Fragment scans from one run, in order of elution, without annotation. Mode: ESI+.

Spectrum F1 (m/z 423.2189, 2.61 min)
strong	423.217,421.167,363.164
weak	149.014,421.234,403.216,167.024,129.068,264.175,182.967,363.036,253.096,132.006,210.040,145.036,331.956,377.027,84.082

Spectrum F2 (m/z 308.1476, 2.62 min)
strong	308.147
weak	190.088,143.118,306.189,290.092,306.132,201.057,165.055,199.064,236.074,286.079,296.990,149.012,175.039,244.117,186.010,114.092,239.185

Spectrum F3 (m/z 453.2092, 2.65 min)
strong	451.216,453.210
weak	393.206

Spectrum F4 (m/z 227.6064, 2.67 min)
strong	205.092,183.078,207.056,161.065,163.027,189.045,145.018,181.039,225.065
weak	139.051,216.069,215.057,205.044,196.088,175.029,221.248,127.048,190.123

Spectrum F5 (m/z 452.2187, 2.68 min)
strong	452.219,393.210
weak	394.212,395.218

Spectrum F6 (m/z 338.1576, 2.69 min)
strong	338.158
weak	323.164,336.175,133.088,191.092,192.104,120.078,137.058,103.037,118.996,319.212,336.148,166.084,230.125,239.151,120.019,131.070,308.141

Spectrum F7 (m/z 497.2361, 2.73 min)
strong	495.241,497.237

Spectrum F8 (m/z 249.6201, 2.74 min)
strong	227.105,205.091,207.055,161.065,233.071,183.078,163.027,145.018,189.044,181.039
weak	218.096,225.066,89.062,196.083,228.107,190.046,208.058,152.066

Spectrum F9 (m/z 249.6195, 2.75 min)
strong	227.104,207.054,161.066,205.090,183.079,233.067,163.028,189.045,145.016,225.065,139.051
weak	181.036,174.073,228.107,218.099,148.058,196.087,240.113

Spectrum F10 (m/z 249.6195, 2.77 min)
strong	227.105,205.091,161.064,207.056,189.045,163.027,183.079,233.069,196.087,145.017,181.038
weak	228.103,218.100,225.067,148.058,205.037,139.052,234.150

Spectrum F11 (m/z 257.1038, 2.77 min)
strong	257.102,182.061,147.039,89.059,179.000,204.071,205.014,177.061,114.090,225.091,195.049,138.031,203.073,205.091,160.046,116.958,183.078,222.184

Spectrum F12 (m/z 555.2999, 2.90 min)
strong	555.299,553.244
weak	495.244,509.214,433.182

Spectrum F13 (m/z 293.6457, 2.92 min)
strong	271.131,277.096,251.079,249.119,161.066,163.029,207.055,233.072,189.043,183.079,218.099,145.018,227.105,181.038,240.109,139.052
weak	252.085,225.065

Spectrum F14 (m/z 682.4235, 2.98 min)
strong	613.339,682.429,89.059,133.085,665.409,614.346,177.112,591.357,160.206,516.675,323.119,379.078,501.095
weak	339.134,243.095,455.959,432.072,620.598

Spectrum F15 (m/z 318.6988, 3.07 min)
strong	89.059,133.086,177.113,124.081,102.068,155.100,80.054,146.095
weak	221.139,199.125,111.072,168.106,134.089,283.176,107.070,90.062

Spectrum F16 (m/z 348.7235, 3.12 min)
strong	89.059,133.085,177.112,144.077,166.092,155.099,221.138,188.104,199.126,124.081,80.053
weak	175.096,146.093,265.164,87.045,134.089,340.205,168.107

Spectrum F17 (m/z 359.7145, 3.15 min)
strong	89.059,133.085,144.078,166.090,351.201,177.113,188.104,207.054,337.173,232.131,251.080,277.095,240.113,221.135,145.018,233.072,276.155,210.115

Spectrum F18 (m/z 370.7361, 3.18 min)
strong	133.086,89.059,177.113,221.137,155.100,166.090,144.078,199.126,369.183,188.103
weak	362.224,102.068,146.095,134.090,131.070,124.083,80.054,265.164

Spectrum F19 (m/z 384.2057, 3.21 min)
strong	384.205
weak	89.060,381.696,133.085,382.199,144.081,166.092,177.111,373.215,254.141,359.683,188.104,232.137,221.141,382.698,134.058,287.138,180.100

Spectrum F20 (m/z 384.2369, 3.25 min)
strong	89.059,133.086,177.112,155.099,102.068,124.081,199.127,80.055,221.138,87.043,146.094
weak	134.089,168.107,164.106,111.072,175.096,107.071,90.062

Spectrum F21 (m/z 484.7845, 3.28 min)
strong	476.274,133.087,89.059,180.103,465.286,437.236,177.110,103.121,482.260,101.059,483.274,313.178,221.133,166.092,276.116,454.264,465.181,295.170

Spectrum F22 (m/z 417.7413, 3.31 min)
strong	89.059,133.085,144.077,166.090,188.104,177.111,210.116,416.209,357.137,232.131,87.043
weak	221.139,254.141,134.090,165.054,175.094,261.132,103.041

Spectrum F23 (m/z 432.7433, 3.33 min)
strong	89.059,133.086,221.140,166.089,424.727,424.233,217.104,431.177,225.088,305.159,87.045,151.066,347.141,210.123,248.090,351.193,199.125,251.077

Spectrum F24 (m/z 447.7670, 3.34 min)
strong	89.059,133.086,166.090,439.255,188.105,144.077,210.119,439.752,232.130,177.111,221.139,254.145,428.263
weak	240.117,298.169,428.770,445.183,395.228

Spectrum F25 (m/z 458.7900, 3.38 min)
strong	133.086,89.059,177.112,457.234,221.139,166.090,188.105,199.129,144.077,265.166,232.132,155.101,134.090,305.185
weak	210.119,180.103,87.043,450.281

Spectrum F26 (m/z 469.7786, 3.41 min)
strong	89.059,133.087,177.111,461.270,210.118,232.134,188.101,221.138,461.771,166.088,144.078,261.134,87.046
weak	347.166,175.095,283.172,206.114,450.272

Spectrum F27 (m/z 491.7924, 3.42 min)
strong	133.087,89.060,483.282,177.113,188.103,483.783,166.089,232.132,221.137,210.118,144.078,254.145,480.802,180.103,298.171,472.299,481.304
weak	484.285

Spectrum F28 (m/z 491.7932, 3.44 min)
strong	89.060,133.085,483.280,166.091,177.114,144.078,210.116,483.785,188.103,232.130,480.804,254.147,199.127,484.276,472.285,481.308,243.152,277.099

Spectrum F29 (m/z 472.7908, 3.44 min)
strong	133.086,177.113,89.059,155.099,199.127,124.080,221.139,87.042,102.068
weak	80.054,243.153,134.091,283.172,103.038,146.096,168.107,131.070,117.091

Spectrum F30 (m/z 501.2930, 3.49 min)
strong	89.059,133.085,177.111,166.092,221.139,102.065,199.126,124.078,103.041,131.074,243.153,117.090,87.041,206.120,80.053,137.025,155.099
weak	228.130

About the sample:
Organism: Homo sapiens
Mass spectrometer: maXis impact HD
Method: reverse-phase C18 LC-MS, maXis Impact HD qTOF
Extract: 90% ethanol-water
Material: stool (fecal swab)
Study: American Gut Phase 1 - Metabolomics
